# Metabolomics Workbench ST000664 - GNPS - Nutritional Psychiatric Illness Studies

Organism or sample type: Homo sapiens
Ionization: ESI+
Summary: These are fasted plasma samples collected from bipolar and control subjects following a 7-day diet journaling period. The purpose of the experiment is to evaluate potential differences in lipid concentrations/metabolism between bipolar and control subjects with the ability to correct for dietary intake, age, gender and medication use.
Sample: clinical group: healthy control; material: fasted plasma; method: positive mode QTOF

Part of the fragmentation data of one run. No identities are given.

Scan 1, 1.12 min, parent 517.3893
277.2188 203
312.2566 287
456.9938 347
457.2578 261
457.2759 435
458.2301 261
481.3644 491
499.3845 999
511.3362 184
517.3919 819

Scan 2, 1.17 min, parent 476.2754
196.0356 55
221.1383 117
335.2547 999
377.2624 803
432.3484 82
458.2485 126
458.2686 190
458.2868 190
459.2324 169
459.2848 506

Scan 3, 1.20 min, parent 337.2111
59.0628 999
174.9326 31
201.0510 33
216.9528 79
254.9989 25
277.0201 48
279.0867 223
337.2098 345

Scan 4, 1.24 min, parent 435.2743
193.0122 963
195.0430 188
211.0167 124
256.9667 205
305.1369 999
314.9835 371
323.1407 357
375.0087 206
399.3238 199
417.3286 261

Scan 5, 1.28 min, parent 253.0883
59.0630 353
88.9376 23
114.9526 34
116.9677 725
134.9781 60
152.9881 30
195.0361 999
253.0909 100

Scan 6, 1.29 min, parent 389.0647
116.9679 273
134.9797 32
195.0357 999
371.0534 192
389.0616 57

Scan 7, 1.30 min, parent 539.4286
319.1836 261
455.1984 484
479.2951 249
503.4012 328
504.4144 999
520.3275 259
521.4111 471
521.4390 616
522.4329 222
539.4296 934

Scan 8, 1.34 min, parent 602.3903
104.1073 39
184.0734 123
526.3277 56
544.3401 999
602.3842 77

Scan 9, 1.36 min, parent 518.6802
104.1066 130
137.1342 100
184.0747 972
455.1870 454
459.2512 182
460.3497 182
465.3992 917
501.2546 190
501.3583 999
501.3955 571

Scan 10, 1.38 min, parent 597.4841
59.0629 234
86.0954 10
104.1075 67
184.0745 177
195.0337 31
455.3262 70
580.1823 318
597.4824 999

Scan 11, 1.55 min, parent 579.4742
59.0633 150
184.0747 158
459.2650 85
460.2523 177
461.1975 87
503.3388 61
519.3263 770
521.3417 999
521.3898 80
579.4673 717

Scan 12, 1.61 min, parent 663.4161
116.9721 89
195.0361 999
469.3338 236
495.2461 83
495.2743 123
546.3640 83
551.3376 218
603.2798 210
607.3918 244
631.4427 121

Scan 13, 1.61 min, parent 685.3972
355.0781 32
430.0992 42
491.3706 999
518.3366 28
568.3557 35
581.3340 30
623.3077 43
625.3283 55
626.3310 25
685.4062 133

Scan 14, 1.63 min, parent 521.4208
104.1064 95
184.0739 568
185.0770 115
391.3606 100
462.2636 190
485.3880 63
503.3233 93
503.3457 87
503.4046 272
521.4172 999

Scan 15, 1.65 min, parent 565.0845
116.9693 31
195.0361 292
310.9982 39
329.0099 111
353.0428 35
371.0557 999
507.3713 28
534.2884 35
534.7886 83
565.0814 43

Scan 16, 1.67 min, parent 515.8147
104.1083 132
162.9454 44
162.9575 46
419.1833 37
462.4041 34
475.2038 34
478.3347 150
479.3262 63
479.3486 52
515.8179 999

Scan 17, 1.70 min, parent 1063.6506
104.1080 80
459.2546 168
496.3379 681
497.3422 330
509.2840 153
518.3193 999
519.3158 306
544.3342 255
545.3293 129
568.3404 617

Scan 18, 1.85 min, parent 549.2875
59.0626 116
184.0741 95
185.0749 23
195.0367 37
435.1741 23
489.3132 19
490.2397 41
493.2243 22
531.4347 25
549.2873 999

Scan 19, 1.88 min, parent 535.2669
59.0654 306
255.1608 337
339.3004 176
414.9558 219
475.2086 195
475.2276 156
477.1889 234
517.4023 231
518.3817 177
535.2701 999

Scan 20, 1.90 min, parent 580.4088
104.1082 36
184.0737 129
504.3463 75
522.3560 999
580.4069 224

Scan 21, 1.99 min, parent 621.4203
184.0728 126
341.1843 999
466.1842 139
504.3379 110
522.3512 855
522.4001 203
561.3806 109
563.4327 721
603.4686 113
619.4326 122

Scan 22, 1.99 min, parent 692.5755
100.1123 164
217.0236 92
218.0187 58
411.0356 111
411.0523 81
412.0481 169
510.3579 57
557.4550 59
632.4352 317
692.5760 999

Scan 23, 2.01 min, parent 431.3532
107.0862 33
116.9675 292
134.9808 62
195.0371 639
237.0830 999
371.1630 41
413.3051 33
413.3390 201
414.2970 44
431.3505 346

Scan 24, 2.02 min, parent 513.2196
184.0753 132
185.0756 87
186.0775 96
232.9815 139
319.1938 114
457.1524 999
478.4033 75
496.3879 55
496.4101 64
513.2182 840

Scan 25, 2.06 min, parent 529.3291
104.1060 119
184.0696 42
217.0162 49
327.2861 63
335.1214 90
335.2202 90
473.1262 43
492.3441 123
499.7863 98
529.3284 999

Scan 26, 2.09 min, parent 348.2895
95.0843 52
113.0604 189
154.1250 66
239.2384 83
313.2455 63
313.2832 124
331.0054 65
331.2249 97
331.2737 97
348.2946 999

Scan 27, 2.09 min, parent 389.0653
116.9678 310
134.9785 42
152.9889 21
195.0367 999
371.0539 236
389.0659 92

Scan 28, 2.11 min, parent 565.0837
116.9675 36
195.0363 272
268.9497 38
310.9953 78
329.0091 119
371.0547 999
512.4223 35
530.4222 47
548.4375 46
565.0875 100

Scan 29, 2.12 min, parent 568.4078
104.1083 29
184.0731 205
374.3035 72
492.3399 56
510.3543 999
533.4595 25

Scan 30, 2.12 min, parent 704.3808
184.0735 192
492.3464 68
510.3541 999
704.3702 105

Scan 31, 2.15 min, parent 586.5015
263.2389 278
279.2343 530
281.2477 999
299.2586 348
317.2693 825
515.4506 526
533.4550 894
551.4653 942
569.4780 837
586.4931 654

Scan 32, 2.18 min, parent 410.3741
59.0625 537
71.0862 21
115.0759 19
149.0239 406
167.0334 29
261.1489 53
279.1553 52
393.2302 159
393.3097 29
410.3735 999

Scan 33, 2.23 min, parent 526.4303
133.0862 116
184.0724 999
185.0761 353
186.0792 318
327.2016 320
491.4102 60
508.3666 80
508.4037 54
509.1799 175
509.4035 166

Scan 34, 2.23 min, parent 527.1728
184.0760 70
185.0807 44
186.0784 25
327.2138 30
328.2243 34
457.1549 45
471.1017 112
471.1239 42
510.1971 53
527.1756 999

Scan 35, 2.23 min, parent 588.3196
83.0869 12
100.1133 167
244.9992 13
321.0311 8
377.0921 47
433.1541 390
489.2169 12
532.2535 8
588.3224 999

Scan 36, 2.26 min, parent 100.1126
53.0413 39
55.0575 999
83.0872 776
100.1139 630

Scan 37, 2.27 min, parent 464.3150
171.1394 27
292.3007 224
310.3077 119
383.3329 34
390.2795 21
401.3392 49
429.3407 73
446.2978 112
447.3462 46
464.3097 999

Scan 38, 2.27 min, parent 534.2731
244.9880 47
245.0019 66
321.0331 186
377.0813 135
377.1001 135
433.1570 999
475.2953 50
489.1919 51
489.2083 136
534.2756 835

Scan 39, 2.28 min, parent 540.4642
133.0880 100
195.0332 88
327.1986 224
345.2907 74
347.3008 106
459.4094 82
469.4006 221
487.4092 327
505.4252 999
523.4357 698

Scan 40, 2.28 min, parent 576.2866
88.0775 143
279.2295 63
433.1539 414
456.1917 86
462.3748 69
541.3954 168
558.4448 86
558.4700 165
559.3989 76
576.2841 999

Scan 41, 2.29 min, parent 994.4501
377.0877 266
433.1472 133
433.1680 44
489.2146 999
506.2349 274
546.3506 189
546.3668 213
549.3668 48
921.3505 72
994.4435 161

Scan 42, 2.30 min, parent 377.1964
195.0340 87
256.9654 505
256.9906 91
268.2720 76
274.9845 103
295.2031 211
317.1729 118
317.1912 187
321.0315 196
377.1975 999

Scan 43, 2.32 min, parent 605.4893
59.0634 131
217.0185 162
411.0490 155
489.2613 49
509.2963 43
547.3445 38
587.4453 60
588.3466 40
588.4123 47
605.4844 999

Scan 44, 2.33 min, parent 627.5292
59.0636 106
406.3424 31
433.3294 57
569.4160 84
592.4565 28
592.4887 62
610.4962 43
615.4563 51
615.4842 24
627.5274 999

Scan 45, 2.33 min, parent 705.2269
184.0745 90
217.0194 524
255.0096 84
449.0044 266
455.1295 226
511.2004 999
645.3831 101
645.4261 101
664.3927 136
705.2268 968

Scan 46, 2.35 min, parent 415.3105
295.1952 999
296.2036 22
313.2056 168
355.2200 183
373.2270 22
415.3155 31

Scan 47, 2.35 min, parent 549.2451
232.9832 330
250.9831 22
250.9978 61
293.0033 82
489.2234 999
489.3372 57
507.2310 85
531.4487 23

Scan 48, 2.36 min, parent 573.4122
195.0370 402
317.1838 221
453.1800 999
471.1944 115
511.2058 141
513.2234 82
513.3284 175
537.4237 77
537.4433 77
555.4417 254

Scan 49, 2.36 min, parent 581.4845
59.0627 132
195.0340 122
302.2161 84
387.1811 96
521.2708 133
521.3552 133
546.4216 114
563.4619 185
564.4413 92
581.4767 999

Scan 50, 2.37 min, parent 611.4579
278.2220 73
279.2313 238
280.2353 198
295.1952 329
404.3614 154
524.3629 158
551.4337 303
558.4592 442
576.4675 999
594.4828 753

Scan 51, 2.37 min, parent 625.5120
237.0787 200
431.3545 193
507.3089 230
524.3790 213
525.3741 277
526.3700 274
563.3295 286
608.4656 309
617.4816 478
625.5101 999

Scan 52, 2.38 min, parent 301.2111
132.9356 48
180.9784 449
189.0145 33
198.9873 42
240.2304 56
240.9931 54
284.1903 50
284.2724 30
284.2964 70
301.2120 999

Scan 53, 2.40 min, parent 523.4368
184.0722 964
185.0721 429
329.3257 498
463.1853 236
469.4176 238
487.4075 726
505.3474 493
505.4158 999
505.4457 982
523.4293 735

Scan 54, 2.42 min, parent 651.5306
59.0621 113
184.0728 225
184.0961 12
185.0777 55
457.3044 11
457.3455 40
546.3549 18
593.4905 14
649.3497 12
651.5266 999

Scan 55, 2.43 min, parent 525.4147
86.0979 47
104.1081 233
105.1112 66
125.0008 75
184.0741 999
185.0767 313
342.3088 76
448.2919 31
507.3647 575
523.6947 57

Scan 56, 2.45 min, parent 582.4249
104.1085 27
184.0739 118
506.3605 79
524.3709 999
582.4246 112

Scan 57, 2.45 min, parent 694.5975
100.1116 170
184.0710 52
279.2288 20
315.2470 24
411.0431 22
412.0423 22
579.5356 883
634.4494 378
636.4527 78
694.5917 999

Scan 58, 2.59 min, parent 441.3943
321.2110 999
322.2145 35
339.2209 108
381.2336 192
405.3743 41

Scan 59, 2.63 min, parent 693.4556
217.0183 172
353.1960 38
355.2144 37
411.0458 214
499.3764 75
633.4407 999
655.4091 35
657.4290 30
676.3892 60
693.4555 798

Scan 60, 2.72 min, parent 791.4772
195.0362 88
597.4478 999
659.2766 37
729.3473 23
731.4139 63
750.2477 23
791.4874 186
